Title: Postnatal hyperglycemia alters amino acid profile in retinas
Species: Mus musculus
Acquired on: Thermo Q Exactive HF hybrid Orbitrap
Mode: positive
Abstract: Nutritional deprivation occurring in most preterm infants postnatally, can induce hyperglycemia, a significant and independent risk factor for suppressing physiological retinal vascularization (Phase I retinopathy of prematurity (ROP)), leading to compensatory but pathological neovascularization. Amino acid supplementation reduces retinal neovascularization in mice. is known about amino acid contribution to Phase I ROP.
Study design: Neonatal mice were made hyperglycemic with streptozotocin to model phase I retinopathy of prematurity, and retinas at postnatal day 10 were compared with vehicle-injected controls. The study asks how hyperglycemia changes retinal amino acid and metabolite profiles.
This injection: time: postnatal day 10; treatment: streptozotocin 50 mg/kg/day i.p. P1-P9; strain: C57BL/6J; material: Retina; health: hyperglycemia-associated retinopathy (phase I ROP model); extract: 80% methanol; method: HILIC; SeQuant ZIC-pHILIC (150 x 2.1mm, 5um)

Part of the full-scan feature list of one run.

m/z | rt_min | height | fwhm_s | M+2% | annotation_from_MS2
116.0938 | 9.27 | 6.3e6 | 8 | - |
117.0679 | 9.27 | 2.1e6 | 21 | - |
157.0970 | 9.27 | 1.6e6 | 21 | - |
160.0966 | 9.27 | 1.0e6 | 15 | - |
138.0524 | 9.27 | 7.4e5 | 13 | - |
75.0763 | 9.27 | 6.3e5 | 19 | - |
241.1543 | 9.29 | 4.4e6 | 18 | 1 |
71.0692 | 9.29 | 8.5e5 | 18 | - |
116.0480 | 9.32 | 6.8e6 | 11 | - |
116.1387 | 9.34 | 9.5e5 | 11 | - |
189.1230 | 9.36 | 1.1e6 | 16 | - |
116.0026 | 9.36 | 5.6e5 | 21 | - |
116.0928 | 9.41 | 2.8e6 | 4 | - |
182.1243 | 9.41 | 1.1e6 | 6 | - |
170.0922 | 9.43 | 5.7e6 | 13 | - |
116.0938 | 9.43 | 2.1e6 | 7 | - |
116.0487 | 9.43 | 2.1e6 | 12 | - |
234.0767 | 9.43 | 1.3e6 | 41 | - |
182.1265 | 9.43 | 1.3e6 | 11 | - |
231.1699 | 9.43 | 1.2e6 | 13 | - |
226.0447 | 9.43 | 9.0e5 | 23 | - |
123.0442 | 9.46 | 7.4e6 | 13 | - |
119.0493 | 9.46 | 3.4e6 | 13 | - |
182.0373 | 9.46 | 1.4e6 | 6 | - |
182.0809 | 9.48 | 1.8e8 | 15 | - |
165.0544 | 9.48 | 2.3e7 | 13 | - |
136.0756 | 9.48 | 2.1e7 | 15 | - |
192.1081 | 9.48 | 8.3e6 | 13 | - |
147.0439 | 9.48 | 3.1e6 | 12 | - |
91.0548 | 9.48 | 2.3e6 | 12 | - |
204.0628 | 9.48 | 1.4e6 | 16 | - | C9H11NNaO3+
95.0497 | 9.48 | 1.3e6 | 12 | - |
363.1545 | 9.48 | 9.6e5 | 12 | - | C18H23N2O6+
118.0653 | 9.48 | 9.1e5 | 12 | - |
174.0846 | 9.48 | 5.8e5 | 13 | - |
212.0948 | 9.51 | 1.0e7 | 18 | 4 |
198.0887 | 9.51 | 5.7e6 | 10 | - |
229.1544 | 9.51 | 3.8e6 | 15 | - | C11H21N2O3+
182.0361 | 9.51 | 1.7e6 | 13 | - |
182.1247 | 9.51 | 1.3e6 | 9 | - |
137.0458 | 9.51 | 7.2e5 | 6 | - |
194.0446 | 9.54 | 7.5e5 | 8 | - |
173.0920 | 9.56 | 3.5e6 | 12 | - | C7H13N2O3+
146.0811 | 9.58 | 1.1e7 | 15 | - | C6H12NO3+
100.0762 | 9.58 | 5.2e5 | 13 | - |
134.0812 | 9.61 | 1.9e6 | 13 | - |
244.1288 | 9.61 | 1.1e6 | 15 | - |
230.0632 | 9.63 | 7.2e5 | 15 | - |
161.9992 | 9.63 | 5.4e5 | 11 | - |
162.0745 | 9.66 | 6.3e6 | 9 | - |
162.1484 | 9.66 | 3.4e6 | 7 | - |
282.1193 | 9.68 | 3.2e6 | 26 | - |
102.0918 | 9.71 | 1.4e6 | 15 | - |
103.0394 | 9.71 | 7.8e5 | 15 | - |
160.0976 | 9.71 | 6.4e5 | 13 | - |
233.0628 | 9.71 | 6.1e5 | 18 | - |
160.1708 | 9.71 | 5.8e5 | 11 | 17 |
162.1121 | 9.73 | 7.8e8 | 17 | 1 | C7H16NO3+
146.1496 | 9.75 | 7.5e5 | 11 | - |
163.1528 | 9.75 | 6.3e5 | 17 | - |
160.1333 | 9.77 | 8.2e7 | 17 | - |
163.1097 | 9.77 | 2.0e6 | 18 | 17 |
163.0785 | 9.77 | 5.9e5 | 15 | - |
146.1175 | 9.79 | 7.2e7 | 15 | - | C7H16NO2+
247.0574 | 9.82 | 1.3e6 | 11 | - |
160.1695 | 9.82 | 7.9e5 | 14 | - |
161.9993 | 9.84 | 7.0e5 | 9 | - |
146.1489 | 9.84 | 6.0e5 | 12 | - |
269.0393 | 9.84 | 5.5e5 | 12 | - |
162.0762 | 9.86 | 2.0e6 | 6 | - |
259.0921 | 9.88 | 2.6e6 | 11 | - |
385.1283 | 9.91 | 7.1e6 | 14 | 3 | S-adenosylhomocysteine, C14H20N6O5S [M+H]+
203.1023 | 9.91 | 8.3e5 | 14 | 5 |
262.1282 | 9.91 | 6.0e5 | 13 | - |
203.0523 | 9.93 | 3.3e6 | 20 | - |
166.0531 | 9.93 | 2.1e6 | 12 | 4 | Methionine sulfoxide, C5H11NO3S [M+H]+
144.9822 | 9.93 | 1.7e6 | 23 | - |
129.0660 | 9.93 | 1.1e6 | 13 | - |
146.9803 | 9.93 | 6.8e5 | 31 | - |
322.1064 | 9.98 | 8.2e5 | 13 | 5 |
219.0973 | 10.00 | 1.1e6 | 13 | - | C8H15N2O5+
105.0744 | 10.10 | 6.1e5 | 15 | - |
212.0948 | 10.17 | 7.2e6 | 53 | - |
406.1318 | 10.17 | 1.1e6 | 18 | 2 |
274.0918 | 10.19 | 5.6e5 | 11 | - |
230.1134 | 10.19 | 5.2e5 | 12 | - |
118.0865 | 10.21 | 8.5e6 | 15 | - |
100.0762 | 10.21 | 1.0e6 | 15 | - |
132.0656 | 10.21 | 1.0e6 | 13 | - |
159.0512 | 10.26 | 5.3e5 | 12 | - |
148.0603 | 10.28 | 2.0e6 | 12 | - |
102.0555 | 10.28 | 7.0e5 | 14 | - |
290.1343 | 10.33 | 6.6e5 | 18 | - |
310.1129 | 10.33 | 5.8e5 | 12 | - |
205.0680 | 10.35 | 4.2e6 | 18 | 1 |
90.0555 | 10.39 | 2.2e7 | 15 | - |
91.0588 | 10.39 | 7.6e5 | 15 | - |
176.1280 | 10.39 | 6.1e5 | 12 | - |
104.0710 | 10.49 | 3.3e7 | 17 | - |
105.0743 | 10.49 | 1.5e6 | 15 | - |
86.0607 | 10.49 | 1.4e6 | 17 | - |
146.9802 | 10.51 | 7.7e5 | 22 | - |
241.1292 | 10.53 | 1.2e6 | 17 | - | Anserine, C10H16N4O3 [M+H]+
114.0553 | 10.53 | 7.2e5 | 17 | - |
174.0871 | 10.56 | 1.6e7 | 18 | - |
263.0734 | 10.58 | 2.3e6 | 17 | 1 |
213.0981 | 10.58 | 7.1e5 | 39 | - |
260.1714 | 10.58 | 6.5e5 | 16 | - |
191.1024 | 10.60 | 4.7e6 | 13 | 1 |
229.1181 | 10.60 | 1.9e6 | 55 | - |
144.9821 | 10.60 | 1.7e6 | 22 | - |
113.1077 | 10.60 | 1.0e6 | 16 | - | 1,4-Diazabicyclo[2.2.2]octane, C6H12N2 [M+H]+
309.1288 | 10.65 | 1.6e6 | 14 | 15 | C11H21N2O8+
231.1448 | 10.67 | 1.3e6 | 14 | - |
370.0519 | 10.67 | 7.4e5 | 15 | - |
284.0795 | 10.67 | 6.6e5 | 15 | - |
348.0699 | 10.70 | 1.3e7 | 12 | - |
132.0675 | 10.70 | 4.1e6 | 8 | - |
120.0657 | 10.73 | 2.5e7 | 12 | - |
102.0554 | 10.73 | 2.4e6 | 12 | - |
125.0761 | 10.73 | 1.4e6 | 11 | - |
74.0607 | 10.73 | 1.1e6 | 12 | - |
276.1914 | 10.73 | 5.3e5 | 15 | - |
156.0766 | 10.76 | 1.3e7 | 11 | - |
258.1097 | 10.78 | 8.4e7 | 19 | - |
146.1174 | 10.78 | 1.3e7 | 20 | - |
131.9932 | 10.78 | 2.2e6 | 6 | - |
280.0916 | 10.78 | 1.9e6 | 12 | - | C8H20NO6P [M+Na]+
132.0491 | 10.81 | 1.6e7 | 4 | - |
104.1074 | 10.81 | 5.6e5 | 17 | - |
132.1037 | 10.83 | 2.5e7 | 22 | - |
132.1590 | 10.86 | 4.5e6 | 12 | - |
131.9936 | 10.86 | 4.1e6 | 6 | - |
132.4970 | 10.86 | 7.7e5 | 24 | - |
132.1035 | 10.88 | 1.8e7 | 12 | - |
389.1792 | 10.88 | 8.3e6 | 12 | - |
260.1137 | 10.88 | 7.9e5 | 19 | - |
132.0490 | 10.91 | 2.4e7 | 8 | - |
134.0768 | 10.91 | 9.0e5 | 25 | - |
520.2490 | 10.91 | 7.7e5 | 12 | - |
132.2601 | 10.91 | 7.6e5 | 29 | - |
135.0840 | 10.91 | 5.5e5 | 25 | - |
263.0679 | 10.93 | 6.2e5 | 16 | - |
114.0665 | 10.96 | 6.3e6 | 25 | - |
525.2853 | 10.96 | 2.1e6 | 11 | - |
133.1074 | 10.96 | 1.2e6 | 20 | - |
87.0793 | 10.96 | 6.7e5 | 14 | - |
132.0497 | 10.99 | 2.3e7 | 7 | - |
132.0766 | 11.01 | 2.3e9 | 27 | - |
263.1458 | 11.01 | 8.5e7 | 16 | 1 |
133.0737 | 11.01 | 2.5e7 | 27 | - |
264.1432 | 11.01 | 1.4e6 | 16 | - |
131.6604 | 11.01 | 7.2e5 | 24 | - |
332.5613 | 11.01 | 6.5e5 | 13 | - |
131.6577 | 11.03 | 8.2e5 | 16 | - |
132.4975 | 11.03 | 7.0e5 | 22 | - |
132.0486 | 11.05 | 2.1e7 | 6 | - |
132.1591 | 11.05 | 3.1e6 | 10 | - |
154.0585 | 11.05 | 1.1e6 | 21 | - |
664.1166 | 11.05 | 6.4e5 | 15 | - |
263.2220 | 11.05 | 6.3e5 | 16 | - |
132.1586 | 11.08 | 2.7e6 | 7 | - |
132.1320 | 11.08 | 2.1e6 | 20 | - |
131.9709 | 11.08 | 7.3e5 | 22 | - |
90.0555 | 11.11 | 2.8e7 | 25 | - |
132.1045 | 11.11 | 2.3e7 | 13 | - |
87.0793 | 11.11 | 5.6e5 | 11 | - |
132.0492 | 11.13 | 2.0e7 | 7 | - |
217.1292 | 11.18 | 5.0e6 | 12 | - |
215.0692 | 11.18 | 1.3e6 | 10 | - |
177.0392 | 11.18 | 5.4e5 | 14 | - |
129.0661 | 11.20 | 2.5e6 | 10 | - |
156.0766 | 11.23 | 2.7e7 | 14 | - |
132.1044 | 11.23 | 4.8e6 | 11 | - |
110.0716 | 11.23 | 2.2e6 | 7 | - |
165.0878 | 11.23 | 2.0e6 | 14 | - |
230.0954 | 11.23 | 1.2e6 | 14 | - |
148.0036 | 11.23 | 8.9e5 | 29 | - |
261.1440 | 11.23 | 6.8e5 | 14 | - |
147.0436 | 11.25 | 3.3e6 | 10 | - |
125.9962 | 11.25 | 2.7e6 | 11 | - |
147.1079 | 11.25 | 2.4e6 | 6 | - |
126.0472 | 11.25 | 2.1e6 | 8 | - |
190.0706 | 11.25 | 8.9e5 | 11 | - |
229.1179 | 11.28 | 2.1e6 | 17 | - |
125.9447 | 11.28 | 5.4e5 | 19 | - |
130.0765 | 11.31 | 1.9e6 | 7 | - |
92.0170 | 11.31 | 1.2e6 | 14 | - |
132.0501 | 11.31 | 1.0e6 | 13 | - |
110.0273 | 11.33 | 5.4e7 | 17 | 4 |
235.0413 | 11.33 | 6.6e6 | 14 | 8 |
126.0474 | 11.33 | 3.5e6 | 16 | - |
126.0220 | 11.37 | 3.1e8 | 20 | 4 |
251.0362 | 11.37 | 4.7e7 | 17 | 7 |
146.0924 | 11.37 | 2.1e7 | 16 | - |
308.0905 | 11.37 | 1.7e7 | 19 | 4 |
143.0485 | 11.37 | 1.5e7 | 20 | 3 |
167.0483 | 11.37 | 1.5e7 | 17 | 3 |
376.0508 | 11.37 | 7.7e6 | 14 | 12 |
127.0254 | 11.37 | 5.9e6 | 19 | - |
